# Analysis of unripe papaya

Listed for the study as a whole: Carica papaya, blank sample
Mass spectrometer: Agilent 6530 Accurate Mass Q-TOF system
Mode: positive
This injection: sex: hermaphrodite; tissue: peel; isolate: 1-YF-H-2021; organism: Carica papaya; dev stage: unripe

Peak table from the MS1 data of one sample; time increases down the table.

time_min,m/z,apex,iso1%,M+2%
5.42,156.970,1.3e3,-,-
5.42,172.972,1.2e3,-,-
5.43,159.965,1.3e3,-,-
5.44,139.967,1.3e3,-,-
5.45,139.965,1.4e3,-,-
5.45,159.969,1.3e3,-,-
5.47,328.138,2.5e3,-,-
5.48,113.963,2.2e3,-,-
5.53,159.967,1.7e3,-,-
5.54,186.961,1.8e3,-,-
5.58,156.970,1.2e3,-,-
5.60,199.999,1.6e3,-,-
5.62,149.042,1.7e3,-,-
5.63,133.067,1.7e3,-,-
5.64,959.965,1.8e3,-,-
5.64,200.001,1.8e3,-,-
5.64,159.968,1.2e3,-,-
5.65,186.959,1.8e3,-,-
5.65,100.936,1.3e3,-,-
5.66,149.044,1.5e3,-,-
5.66,140.954,2.2e3,-,-
5.67,131.931,1.4e3,-,-
5.67,191.956,1.3e3,-,-
5.69,89.940,1.3e3,-,-
5.69,249.994,1.6e3,-,-
5.69,98.980,1.6e3,-,-
5.70,172.971,1.5e3,-,-
5.70,143.958,1.3e3,-,-
5.71,328.137,1.7e3,-,-
5.73,199.999,2.0e3,-,-
5.73,131.930,1.3e3,-,-
5.74,112.958,1.9e3,-,-
5.75,89.940,1.2e3,-,-
5.75,139.966,1.6e3,-,-
5.75,100.936,1.4e3,-,-
5.77,159.970,1.3e3,-,-
5.80,113.964,2.2e3,-,-
5.80,98.979,1.3e3,-,-
5.81,186.960,1.6e3,-,-
5.81,122.053,2.7e3,-,-
5.82,249.996,2.3e3,-,-
5.82,98.982,1.4e3,-,-
5.82,172.974,1.4e3,-,-
5.83,116.979,1.2e3,-,-
5.84,176.027,1.2e3,-,-
5.84,133.068,1.5e3,-,-
5.85,140.957,2.1e3,-,-
5.85,143.960,1.2e3,-,-
5.85,159.967,1.2e3,-,-
5.87,172.974,1.2e3,-,-
5.87,98.977,1.4e3,-,-
5.88,186.958,1.6e3,-,-
5.88,186.962,1.5e3,-,-
5.88,159.969,1.3e3,-,-
5.91,186.958,1.6e3,-,-
5.91,98.981,1.7e3,-,-
5.91,70.958,1.2e3,-,-
5.93,159.968,1.2e3,-,-
5.93,172.973,1.2e3,-,-
5.93,129.970,1.2e3,-,-
5.94,328.139,1.4e3,-,-
6.00,182.980,2.8e3,-,-
6.00,200.000,2.0e3,-,-
6.00,142.961,1.5e3,-,-
6.00,131.929,1.3e3,-,-
6.00,182.983,3.0e3,-,-
6.00,100.938,1.3e3,-,-
6.01,249.995,1.9e3,-,-
6.01,149.046,1.8e3,-,-
6.01,186.960,1.6e3,-,-
6.01,191.953,1.5e3,-,-
6.02,172.970,1.2e3,-,-
6.04,112.957,1.7e3,-,-
6.06,176.023,1.2e3,-,-
6.06,172.973,1.3e3,-,-
6.06,159.968,1.3e3,-,-
6.07,139.965,1.6e3,-,-
6.07,133.067,1.3e3,-,-
6.08,143.959,1.2e3,-,-
6.10,131.930,1.3e3,-,-
6.10,186.961,1.5e3,-,-
6.10,328.134,1.4e3,-,-
6.11,140.957,1.7e3,-,-
6.13,113.963,2.1e3,-,-
6.13,103.054,1.8e3,-,-
6.13,142.961,2.0e3,-,-
6.16,186.957,1.8e3,-,-
6.18,191.955,1.8e3,-,-
6.18,149.048,1.4e3,-,-
6.18,140.956,1.6e3,-,-
6.20,137.964,1.2e3,-,-
6.20,156.970,1.2e3,-,-
6.21,176.026,1.2e3,-,-
6.24,186.961,1.6e3,-,-
6.26,191.956,1.7e3,-,-
6.28,159.966,1.2e3,-,-
6.29,98.980,1.7e3,-,-
6.29,139.964,1.4e3,-,-
6.30,77.501,1.3e3,-,-
6.31,694.140,1.2e3,-,-
6.31,186.957,1.5e3,-,-
6.32,122.053,2.5e3,-,-
6.33,112.958,1.7e3,-,-
6.34,959.966,1.9e3,-,-
6.35,142.962,1.8e3,-,-
6.35,114.982,1.5e3,-,-
6.36,191.954,1.4e3,-,-
6.36,133.068,1.6e3,-,-
6.37,172.973,1.4e3,-,-
6.37,159.968,1.3e3,-,-
6.38,959.964,1.7e3,-,-
6.40,121.139,1.4e3,-,-
6.40,154.966,1.2e3,-,-
6.41,100.934,1.4e3,-,-
6.41,176.025,1.3e3,-,-
6.43,186.961,1.6e3,-,-
6.43,133.065,1.3e3,-,-
6.44,172.974,1.4e3,-,-
6.45,77.502,1.2e3,-,-
6.46,176.027,1.4e3,-,-
6.47,273.188,2.2e3,-,-
6.47,199.999,2.3e3,-,-
6.47,100.933,1.2e3,-,-
6.49,186.959,2.0e3,-,-
6.49,143.961,1.2e3,-,-
6.50,249.995,2.0e3,-,-
6.51,98.981,1.5e3,-,-
6.52,140.955,2.1e3,-,-
6.54,112.957,1.7e3,-,-
6.55,99.926,1.4e3,-,-
6.58,98.977,1.3e3,-,-
6.59,186.961,1.6e3,-,-
6.60,159.968,1.3e3,-,-
6.61,131.930,1.6e3,-,-
6.61,98.982,1.5e3,-,-
6.61,133.068,1.5e3,-,-
6.61,100.936,1.3e3,-,-
6.62,139.965,1.6e3,-,-
6.63,176.026,1.2e3,-,-
6.64,98.977,1.4e3,-,-
6.65,172.975,1.2e3,-,-
6.66,156.969,1.3e3,-,-
6.68,140.953,1.5e3,-,-
6.69,98.980,1.6e3,-,-
6.69,100.935,1.2e3,-,-
6.70,77.502,1.2e3,-,-
6.71,139.965,1.5e3,-,-
6.71,140.957,1.3e3,-,-
6.72,176.930,3.1e3,-,-
6.74,143.959,1.3e3,-,-
6.74,172.970,1.2e3,-,-
6.74,159.967,1.2e3,-,-
6.74,142.962,1.9e3,-,-
6.74,98.978,1.5e3,-,-
6.75,191.955,1.7e3,-,-
6.76,959.964,1.9e3,-,-
6.76,140.956,1.7e3,-,-
6.80,100.936,1.3e3,-,-
6.85,154.967,1.2e3,-,-
6.86,98.979,1.4e3,-,-
6.89,140.957,1.8e3,-,-
6.89,133.067,1.6e3,-,-
6.90,131.929,1.3e3,-,-
6.91,694.140,1.2e3,-,-
6.92,116.979,1.2e3,-,-
6.94,186.958,1.4e3,-,-
6.94,172.973,1.4e3,-,-
6.94,99.968,1.2e3,-,-
6.95,186.962,1.4e3,-,-
6.95,98.981,1.3e3,-,-
6.95,157.999,2.8e3,-,-
6.96,109.944,1.6e3,-,-
6.97,100.935,1.6e3,-,-
6.99,249.995,2.0e3,-,-
6.99,191.952,1.4e3,-,-
6.99,143.961,1.2e3,-,-
7.01,172.976,1.3e3,-,-
7.03,272.186,1.3e3,-,-
7.05,100.934,1.6e3,-,-
7.05,131.931,1.4e3,-,-
7.06,172.971,1.3e3,-,-
7.06,186.960,1.6e3,-,-
7.06,133.068,1.3e3,-,-
7.08,140.954,1.9e3,-,-
7.11,139.965,1.6e3,-,-
7.11,116.054,1.4e3,-,-
7.11,191.954,1.6e3,-,-
7.11,98.978,1.5e3,-,-
7.11,100.935,1.2e3,-,-
7.12,959.962,1.9e3,-,-
7.14,249.995,2.1e3,-,-
7.16,191.954,1.4e3,-,-
7.17,140.957,2.0e3,-,-
7.18,112.957,1.6e3,-,-
7.18,182.982,3.0e3,-,-
7.19,109.945,1.2e3,-,-
7.20,176.027,1.3e3,-,-
7.22,186.960,1.6e3,-,-
7.22,182.981,2.7e3,-,-
7.23,159.969,1.2e3,-,-
